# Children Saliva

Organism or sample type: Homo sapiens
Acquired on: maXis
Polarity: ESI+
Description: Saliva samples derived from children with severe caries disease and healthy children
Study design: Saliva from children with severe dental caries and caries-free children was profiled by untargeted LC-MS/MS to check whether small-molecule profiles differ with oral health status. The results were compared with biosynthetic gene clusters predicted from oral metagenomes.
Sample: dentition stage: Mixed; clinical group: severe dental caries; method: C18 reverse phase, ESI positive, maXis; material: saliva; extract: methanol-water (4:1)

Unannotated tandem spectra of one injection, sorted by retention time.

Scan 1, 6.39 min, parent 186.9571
75.025 | 159 / 101.938 | 90 / 107.057 | 203 / 114.972 | 178 / 127.093 | 235 / 128.951 | 188 / 129.024 | 29 / 130.087 | 190 / 135.950 | 115 / 142.967 | 122 / 144.957 | 257 / 145.934 | 188 / 146.980 | 286 / 153.953 | 215 / 159.964 | 103 / 163.106 | 130 / 163.943 | 999 / 181.956 | 235 / 182.153 | 66 / 186.956 | 357

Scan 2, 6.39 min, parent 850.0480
165.946 | 70 / 184.079 | 73 / 194.984 | 60 / 200.042 | 110 / 218.055 | 61 / 275.928 | 97 / 299.930 | 128 / 326.105 | 73 / 335.256 | 58 / 359.943 | 59 / 363.281 | 71 / 369.994 | 60 / 391.000 | 59 / 409.133 | 64 / 423.193 | 66 / 439.987 | 87 / 441.662 | 58 / 471.960 | 53 / 478.254 | 74 / 503.011 | 58 / 551.009 | 62 / 582.978 | 60 / 635.984 | 57 / 655.965 | 72 / 676.982 | 81 / 728.940 | 61 / 796.532 | 65 / 805.389 | 58 / 807.942 | 74 / 807.995 | 999 / 808.114 | 54 / 809.000 | 204 / 826.088 | 76 / 832.672 | 63 / 846.672 | 58 / 850.045 | 358

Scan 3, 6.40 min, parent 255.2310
109.097 | 388 / 113.953 | 363 / 123.119 | 277 / 167.105 | 248 / 170.100 | 578 / 170.201 | 293 / 173.129 | 384 / 175.112 | 314 / 189.958 | 124 / 190.964 | 392 / 193.790 | 99 / 194.018 | 70 / 196.095 | 334 / 196.964 | 504 / 205.972 | 165 / 212.228 | 388 / 213.038 | 648 / 213.137 | 285 / 213.890 | 339 / 216.119 | 235 / 219.203 | 322 / 230.937 | 194 / 231.902 | 999 / 232.148 | 380 / 251.081 | 376 / 252.006 | 215 / 253.252 | 305

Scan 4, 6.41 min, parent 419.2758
85.099 | 43 / 95.019 | 84 / 149.029 | 55 / 154.061 | 75 / 169.014 | 52 / 177.082 | 50 / 179.104 | 47 / 181.105 | 42 / 184.071 | 107 / 219.171 | 20 / 258.995 | 30 / 264.271 | 37 / 265.265 | 28 / 273.257 | 48 / 319.141 | 28 / 332.158 | 34 / 333.172 | 43 / 344.839 | 16 / 350.405 | 32 / 354.877 | 40 / 380.315 | 45 / 383.175 | 55 / 395.907 | 45 / 396.236 | 34 / 399.146 | 35 / 404.221 | 44 / 415.890 | 22 / 417.185 | 36 / 417.384 | 30 / 419.277 | 999

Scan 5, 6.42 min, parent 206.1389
167.012 | 127 / 184.967 | 140 / 189.129 | 144 / 199.911 | 32 / 206.140 | 999

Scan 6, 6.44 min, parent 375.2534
109.096 | 75 / 123.012 | 147 / 163.077 | 114 / 261.837 | 124 / 273.188 | 39 / 291.204 | 73 / 298.074 | 116 / 310.193 | 71 / 310.221 | 24 / 314.224 | 15 / 315.227 | 14 / 337.266 | 82 / 349.122 | 52 / 359.247 | 18 / 372.717 | 99 / 373.247 | 42 / 375.250 | 999

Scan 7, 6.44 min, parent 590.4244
109.100 | 159 / 121.063 | 273 / 184.059 | 176 / 211.141 | 301 / 226.913 | 234 / 247.205 | 218 / 253.021 | 100 / 283.155 | 170 / 283.173 | 181 / 285.076 | 117 / 291.249 | 176 / 296.029 | 190 / 297.003 | 140 / 305.251 | 349 / 307.225 | 209 / 310.063 | 109 / 324.127 | 67 / 363.251 | 184 / 393.115 | 154 / 407.276 | 142 / 411.269 | 198 / 424.896 | 131 / 447.265 | 89 / 448.261 | 131 / 464.152 | 109 / 490.745 | 162 / 509.197 | 154 / 509.315 | 304 / 528.906 | 187 / 533.172 | 112 / 554.131 | 154 / 555.105 | 117 / 573.331 | 167 / 573.398 | 575 / 574.436 | 246 / 590.433 | 999

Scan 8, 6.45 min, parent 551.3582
131.002 | 84 / 151.961 | 65 / 184.072 | 81 / 203.039 | 68 / 220.973 | 81 / 234.841 | 69 / 234.952 | 75 / 238.167 | 85 / 249.187 | 104 / 250.908 | 101 / 262.990 | 64 / 270.949 | 65 / 297.201 | 61 / 300.246 | 58 / 305.236 | 72 / 336.960 | 62 / 341.300 | 99 / 360.251 | 63 / 360.922 | 63 / 366.847 | 100 / 381.209 | 90 / 409.144 | 58 / 424.824 | 56 / 453.954 | 72 / 494.267 | 64 / 495.837 | 124 / 511.979 | 72 / 526.984 | 111 / 527.999 | 72 / 529.480 | 90 / 535.148 | 61 / 536.145 | 82 / 538.492 | 86 / 549.237 | 69 / 549.327 | 56 / 551.354 | 999

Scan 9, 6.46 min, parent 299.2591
97.104 | 427 / 107.086 | 500 / 111.044 | 340 / 111.126 | 345 / 131.929 | 335 / 135.077 | 340 / 155.064 | 335 / 155.103 | 443 / 173.024 | 417 / 174.949 | 484 / 186.131 | 258 / 188.052 | 258 / 200.181 | 669 / 203.079 | 299 / 203.191 | 381 / 211.197 | 381 / 221.221 | 443 / 234.856 | 335 / 240.991 | 278 / 243.207 | 314 / 253.106 | 427 / 255.211 | 711 / 256.909 | 288 / 257.257 | 386 / 259.054 | 247 / 259.134 | 453 / 263.234 | 407 / 277.886 | 294 / 279.233 | 500 / 280.219 | 350 / 280.251 | 556 / 281.244 | 185 / 282.253 | 340 / 283.258 | 999 / 297.231 | 443

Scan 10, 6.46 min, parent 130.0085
88.979 | 714 / 98.911 | 112 / 103.953 | 999

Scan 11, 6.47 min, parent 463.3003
137.007 | 200 / 174.002 | 255 / 178.996 | 223 / 184.069 | 178 / 194.969 | 330 / 202.964 | 265 / 210.994 | 210 / 256.978 | 333 / 258.892 | 275 / 263.943 | 194 / 279.096 | 242 / 291.218 | 113 / 295.161 | 242 / 295.227 | 171 / 297.008 | 149 / 320.934 | 223 / 359.202 | 145 / 362.370 | 265 / 389.318 | 126 / 401.225 | 210 / 403.227 | 217 / 416.075 | 284 / 419.240 | 242 / 420.255 | 220 / 421.149 | 188 / 423.172 | 226 / 425.010 | 230 / 425.136 | 145 / 433.284 | 226 / 440.160 | 113 / 441.198 | 217 / 460.206 | 175 / 460.283 | 158 / 460.783 | 197 / 460.991 | 207 / 463.306 | 999

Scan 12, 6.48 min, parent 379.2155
95.016 | 92 / 102.984 | 149 / 111.114 | 71 / 112.084 | 86 / 120.994 | 999 / 121.056 | 75 / 122.990 | 67 / 123.004 | 86 / 131.928 | 67 / 148.010 | 89 / 192.961 | 82 / 193.016 | 539 / 193.057 | 65 / 194.021 | 84 / 195.072 | 76 / 204.054 | 106 / 211.026 | 160 / 212.034 | 71 / 257.829 | 53 / 259.203 | 92 / 276.901 | 64 / 277.195 | 67 / 289.190 | 65 / 299.959 | 55 / 303.199 | 69 / 314.007 | 65 / 320.232 | 62 / 321.249 | 61 / 322.094 | 51 / 337.230 | 91 / 345.229 | 68 / 345.265 | 117 / 351.978 | 57 / 362.099 | 66 / 366.094 | 90 / 377.305 | 62

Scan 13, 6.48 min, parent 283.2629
79.053 | 486 / 81.074 | 500 / 93.075 | 539 / 95.084 | 466 / 97.102 | 473 / 99.084 | 703 / 111.102 | 381 / 115.071 | 651 / 124.122 | 302 / 141.125 | 486 / 149.132 | 637 / 156.149 | 684 / 163.169 | 493 / 177.162 | 959 / 179.181 | 539 / 184.904 | 546 / 185.153 | 999 / 194.089 | 493 / 213.189 | 723 / 225.218 | 328 / 228.864 | 572 / 235.238 | 493 / 236.241 | 440 / 239.198 | 401 / 239.913 | 447 / 246.225 | 440 / 247.237 | 637 / 260.047 | 355 / 263.232 | 401 / 264.235 | 473 / 265.155 | 572 / 267.256 | 473 / 268.114 | 171 / 268.866 | 223 / 271.040 | 263 / 281.254 | 762

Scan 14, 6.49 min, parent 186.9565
75.025 | 314 / 77.007 | 519 / 97.965 | 329 / 105.935 | 605 / 118.942 | 325 / 129.018 | 83 / 145.934 | 375 / 145.954 | 999 / 163.117 | 991 / 163.937 | 511 / 163.962 | 469 / 164.122 | 806 / 164.963 | 193 / 181.953 | 250 / 181.977 | 220

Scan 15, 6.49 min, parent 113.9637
86.058 | 365 / 103.003 | 449 / 113.962 | 999

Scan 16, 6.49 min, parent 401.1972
150.022 | 111 / 169.117 | 260 / 173.010 | 138 / 184.076 | 138 / 217.028 | 147 / 219.055 | 174 / 245.952 | 158 / 251.960 | 54 / 264.268 | 348 / 265.260 | 52 / 272.042 | 120 / 294.241 | 133 / 300.202 | 215 / 308.107 | 174 / 311.293 | 807 / 325.235 | 115 / 337.354 | 174 / 341.256 | 122 / 342.178 | 111 / 349.196 | 129 / 362.108 | 124 / 367.197 | 190 / 372.211 | 27 / 375.924 | 133 / 378.792 | 140 / 378.926 | 29 / 381.313 | 79 / 392.850 | 140 / 399.221 | 131 / 399.314 | 359 / 401.193 | 999

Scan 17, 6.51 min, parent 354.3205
111.045 | 474 / 121.064 | 382 / 121.099 | 533 / 242.092 | 340 / 249.183 | 252 / 268.105 | 281 / 271.246 | 285 / 281.249 | 315 / 293.034 | 248 / 307.255 | 357 / 308.059 | 277 / 319.255 | 214 / 319.301 | 365 / 324.298 | 222 / 331.307 | 999 / 332.208 | 71 / 335.078 | 227 / 340.199 | 55 / 340.294 | 201 / 349.307 | 269 / 352.371 | 252 / 354.321 | 474

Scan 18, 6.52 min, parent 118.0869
108.962 | 108 / 118.086 | 999

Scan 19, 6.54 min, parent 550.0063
115.967 | 331 / 184.070 | 205 / 190.119 | 308 / 200.998 | 215 / 216.053 | 225 / 227.922 | 251 / 244.929 | 199 / 249.193 | 258 / 290.271 | 202 / 293.246 | 278 / 310.291 | 192 / 319.925 | 215 / 321.235 | 258 / 327.195 | 248 / 328.022 | 232 / 352.863 | 208 / 362.959 | 278 / 369.842 | 281 / 377.173 | 182 / 407.131 | 261 / 438.242 | 301 / 451.239 | 208 / 465.145 | 189 / 484.157 | 278 / 505.324 | 228 / 507.305 | 288 / 509.937 | 189 / 524.003 | 185 / 526.484 | 304 / 526.991 | 999 / 527.492 | 278 / 528.954 | 255 / 528.997 | 291 / 529.897 | 294 / 547.330 | 218 / 548.341 | 360

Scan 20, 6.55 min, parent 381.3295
113.022 | 33 / 120.049 | 17 / 155.014 | 35 / 180.062 | 31 / 185.072 | 29 / 191.058 | 32 / 195.127 | 26 / 201.017 | 41 / 207.214 | 21 / 257.199 | 19 / 265.940 | 22 / 320.863 | 20 / 333.864 | 32 / 341.051 | 24 / 343.218 | 47 / 347.284 | 41 / 358.270 | 7 / 360.183 | 18 / 360.257 | 62 / 360.869 | 28 / 361.242 | 22 / 362.954 | 21 / 363.314 | 20 / 363.808 | 7 / 365.294 | 35 / 366.300 | 34 / 366.775 | 14 / 374.909 | 32 / 381.329 | 999

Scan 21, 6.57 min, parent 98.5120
89.508 | 435 / 90.506 | 170 / 98.511 | 999

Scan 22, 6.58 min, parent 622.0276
104.109 | 31 / 155.008 | 33 / 184.073 | 33 / 227.931 | 40 / 228.982 | 41 / 232.080 | 36 / 241.191 | 42 / 248.918 | 36 / 252.930 | 52 / 252.990 | 30 / 269.946 | 52 / 270.941 | 31 / 275.009 | 41 / 283.148 | 29 / 289.943 | 28 / 291.945 | 27 / 321.239 | 134 / 331.954 | 33 / 332.315 | 45 / 349.970 | 50 / 352.939 | 54 / 395.979 | 31 / 413.968 | 42 / 474.155 | 34 / 476.000 | 36 / 477.988 | 31 / 494.339 | 42 / 538.725 | 33 / 540.008 | 66 / 541.001 | 34 / 553.113 | 30 / 558.038 | 43 / 560.570 | 35 / 598.005 | 29 / 619.462 | 54 / 622.030 | 999

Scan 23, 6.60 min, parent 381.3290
111.034 | 17 / 196.092 | 18 / 197.247 | 5 / 209.056 | 23 / 216.855 | 30 / 237.129 | 22 / 254.042 | 24 / 269.299 | 15 / 275.077 | 10 / 298.832 | 12 / 310.297 | 6 / 318.260 | 22 / 321.239 | 17 / 338.199 | 24 / 345.324 | 15 / 347.283 | 23 / 357.958 | 15 / 360.241 | 30 / 361.264 | 16 / 363.294 | 20 / 363.318 | 46 / 364.316 | 20 / 365.311 | 17 / 366.149 | 11 / 366.297 | 25 / 379.014 | 19 / 381.329 | 999

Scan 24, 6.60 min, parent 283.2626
95.084 | 999 / 99.118 | 551 / 109.099 | 437 / 126.927 | 497 / 150.138 | 532 / 153.127 | 186 / 165.168 | 515 / 173.132 | 604 / 179.176 | 395 / 182.990 | 66 / 192.950 | 407 / 198.898 | 263 / 199.169 | 748 / 241.886 | 341 / 247.243 | 371 / 249.194 | 389 / 249.255 | 562 / 255.264 | 467 / 256.122 | 461 / 259.905 | 473 / 261.122 | 425 / 265.253 | 586 / 266.866 | 485 / 281.227 | 383

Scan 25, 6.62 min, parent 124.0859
115.970 | 135 / 116.973 | 67 / 124.086 | 999

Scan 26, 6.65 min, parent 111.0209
87.000 | 70 / 90.007 | 999 / 97.010 | 525 / 99.012 | 404 / 99.947 | 452

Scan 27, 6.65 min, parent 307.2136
120.991 | 220 / 121.009 | 165 / 137.006 | 186 / 138.028 | 184 / 139.006 | 140 / 152.994 | 176 / 171.013 | 126 / 172.033 | 178 / 204.008 | 109 / 206.116 | 172 / 222.098 | 109 / 223.116 | 258 / 235.103 | 174 / 238.953 | 119 / 247.878 | 67 / 248.080 | 163 / 267.112 | 186 / 283.959 | 130 / 289.202 | 220 / 289.270 | 161 / 291.201 | 73 / 305.194 | 130 / 305.243 | 207 / 305.303 | 434 / 307.210 | 999

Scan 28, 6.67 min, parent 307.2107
120.996 | 139 / 127.078 | 154 / 137.008 | 335 / 153.013 | 102 / 165.054 | 150 / 194.100 | 102 / 205.110 | 199 / 216.043 | 113 / 223.119 | 263 / 224.117 | 141 / 226.103 | 112 / 239.114 | 139 / 281.080 | 121 / 289.190 | 156 / 298.076 | 150 / 305.180 | 156 / 305.247 | 316 / 305.300 | 110 / 307.214 | 999

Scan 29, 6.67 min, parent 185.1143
99.969 | 201 / 114.961 | 265 / 115.964 | 127 / 117.982 | 347 / 126.970 | 125 / 129.969 | 156 / 129.994 | 191 / 131.973 | 188 / 142.959 | 239 / 143.958 | 459 / 145.962 | 183 / 163.114 | 527 / 163.940 | 199 / 179.962 | 241 / 181.951 | 344 / 185.113 | 999

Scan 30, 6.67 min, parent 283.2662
85.104 | 65 / 95.084 | 95 / 97.063 | 109 / 99.114 | 129 / 115.075 | 90 / 139.110 | 128 / 140.119 | 124 / 171.085 | 61 / 171.148 | 81 / 172.167 | 88 / 183.208 | 34 / 213.171 | 78 / 213.886 | 106 / 216.897 | 74 / 218.881 | 81 / 222.938 | 66 / 235.043 | 25 / 240.237 | 123 / 240.269 | 999 / 241.873 | 84 / 243.084 | 83 / 259.887 | 48 / 261.901 | 61 / 265.234 | 60 / 266.258 | 103 / 281.169 | 15 / 281.206 | 289 / 283.270 | 366

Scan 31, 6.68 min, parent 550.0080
115.956 | 683 / 124.999 | 304 / 162.992 | 280 / 212.916 | 332 / 217.122 | 903 / 250.918 | 292 / 258.880 | 336 / 263.161 | 284 / 281.183 | 260 / 281.213 | 328 / 281.244 | 244 / 295.222 | 424 / 299.262 | 360 / 300.054 | 300 / 313.799 | 300 / 334.194 | 372 / 351.210 | 268 / 373.226 | 364 / 377.033 | 236 / 386.317 | 252 / 420.252 | 488 / 421.334 | 236 / 456.278 | 300 / 464.248 | 240 / 469.529 | 228 / 487.379 | 252 / 500.956 | 236 / 521.337 | 280 / 522.105 | 264 / 526.987 | 999 / 527.999 | 999 / 529.012 | 408 / 536.991 | 599 / 542.405 | 304 / 547.310 | 424 / 547.371 | 276

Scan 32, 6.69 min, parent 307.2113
120.998 | 853 / 137.008 | 296 / 139.022 | 348 / 139.997 | 494 / 163.016 | 93 / 173.096 | 319 / 203.017 | 372 / 204.977 | 412 / 205.106 | 697 / 207.171 | 389 / 221.110 | 604 / 223.114 | 889 / 233.984 | 308 / 234.984 | 546 / 239.194 | 488 / 249.158 | 255 / 254.000 | 290 / 259.133 | 366 / 264.128 | 255 / 271.240 | 261 / 286.127 | 250 / 289.253 | 302 / 305.168 | 273 / 305.248 | 999

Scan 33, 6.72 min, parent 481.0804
123.082 | 211 / 135.061 | 342 / 175.128 | 162 / 176.099 | 158 / 184.069 | 229 / 197.082 | 429 / 202.985 | 160 / 205.194 | 162 / 215.087 | 413 / 216.087 | 178 / 247.207 | 249 / 276.192 | 182 / 283.821 | 138 / 284.174 | 140 / 294.871 | 184 / 325.039 | 255 / 344.993 | 218 / 346.958 | 151 / 356.951 | 164 / 361.018 | 224 / 362.979 | 411 / 387.002 | 999 / 388.005 | 258 / 403.048 | 258 / 404.035 | 213 / 405.010 | 819 / 406.018 | 233 / 406.074 | 218 / 416.205 | 182 / 421.044 | 320 / 423.039 | 306 / 434.292 | 140 / 465.051 | 289 / 478.447 | 178 / 479.248 | 140 / 479.352 | 200

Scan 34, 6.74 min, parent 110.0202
93.041 | 327 / 99.948 | 999 / 110.021 | 905

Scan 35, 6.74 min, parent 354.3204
77.012 | 42 / 82.028 | 213 / 99.065 | 127 / 99.113 | 176 / 113.137 | 223 / 131.089 | 265 / 147.083 | 205 / 153.088 | 143 / 165.071 | 171 / 190.013 | 379 / 229.851 | 260 / 242.244 | 158 / 244.102 | 49 / 263.235 | 164 / 268.810 | 260 / 291.001 | 298 / 311.240 | 184 / 313.205 | 73 / 313.288 | 353 / 319.230 | 176 / 319.259 | 218 / 331.302 | 999 / 335.082 | 140 / 335.300 | 215 / 336.323 | 164 / 352.353 | 114

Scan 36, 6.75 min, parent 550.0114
84.078 | 304 / 115.978 | 220 / 119.083 | 209 / 127.074 | 261 / 155.129 | 195 / 168.959 | 195 / 181.099 | 372 / 184.157 | 209 / 228.096 | 274 / 236.960 | 179 / 245.962 | 187 / 260.207 | 182 / 264.270 | 236 / 273.006 | 195 / 291.239 | 244 / 302.239 | 155 / 307.264 | 176 / 365.248 | 198 / 386.269 | 152 / 424.790 | 160 / 433.941 | 149 / 442.742 | 215 / 451.353 | 310 / 454.961 | 179 / 474.996 | 195 / 480.469 | 269 / 489.372 | 187 / 489.583 | 155 / 490.157 | 163 / 511.299 | 155 / 526.995 | 999 / 527.981 | 274 / 528.994 | 212 / 538.001 | 204 / 539.497 | 337 / 540.843 | 228

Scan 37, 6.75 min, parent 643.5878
121.013 | 272 / 137.022 | 161 / 197.832 | 169 / 208.997 | 142 / 217.124 | 137 / 247.892 | 154 / 249.032 | 176 / 280.276 | 243 / 297.242 | 166 / 302.140 | 125 / 316.177 | 161 / 321.246 | 156 / 323.248 | 161 / 325.176 | 144 / 325.272 | 152 / 339.174 | 154 / 343.195 | 342 / 344.198 | 383 / 345.739 | 193 / 364.062 | 197 / 375.033 | 156 / 387.251 | 149 / 391.315 | 436 / 392.307 | 274 / 393.295 | 135 / 440.220 | 128 / 442.936 | 265 / 483.294 | 164 / 496.104 | 128 / 524.437 | 130 / 549.492 | 200 / 556.919 | 159 / 563.358 | 147 / 572.300 | 190 / 585.372 | 149 / 643.586 | 999

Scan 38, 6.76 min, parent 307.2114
89.053 | 114 / 95.085 | 34 / 118.997 | 110 / 121.013 | 387 / 137.011 | 186 / 138.996 | 131 / 153.004 | 231 / 154.003 | 66 / 171.009 | 142 / 172.009 | 95 / 175.021 | 88 / 180.050 | 92 / 203.191 | 69 / 221.101 | 176 / 223.114 | 230 / 233.151 | 100 / 239.113 | 257 / 244.951 | 45 / 247.128 | 122 / 261.110 | 175 / 262.843 | 138 / 264.141 | 109 / 289.198 | 204 / 289.750 | 33 / 290.197 | 155 / 292.272 | 109 / 305.145 | 61 / 305.169 | 66 / 305.254 | 96 / 307.213 | 999

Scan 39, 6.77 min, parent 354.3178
89.005 | 136 / 101.040 | 141 / 121.098 | 175 / 123.043 | 165 / 131.093 | 240 / 147.084 | 150 / 147.117 | 113 / 181.167 | 152 / 208.967 | 113 / 225.126 | 121 / 242.247 | 175 / 285.185 | 78 / 290.201 | 87 / 295.256 | 41 / 295.291 | 106 / 302.253 | 143 / 304.927 | 71 / 308.302 | 98 / 313.291 | 492 / 315.296 | 108 / 331.305 | 459 / 332.276 | 87 / 332.304 | 63 / 333.299 | 93 / 336.838 | 108 / 337.261 | 54 / 352.181 | 225 / 352.250 | 95 / 352.308 | 123 / 352.353 | 175 / 354.318 | 999

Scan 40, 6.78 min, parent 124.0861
113.961 | 151 / 124.085 | 999
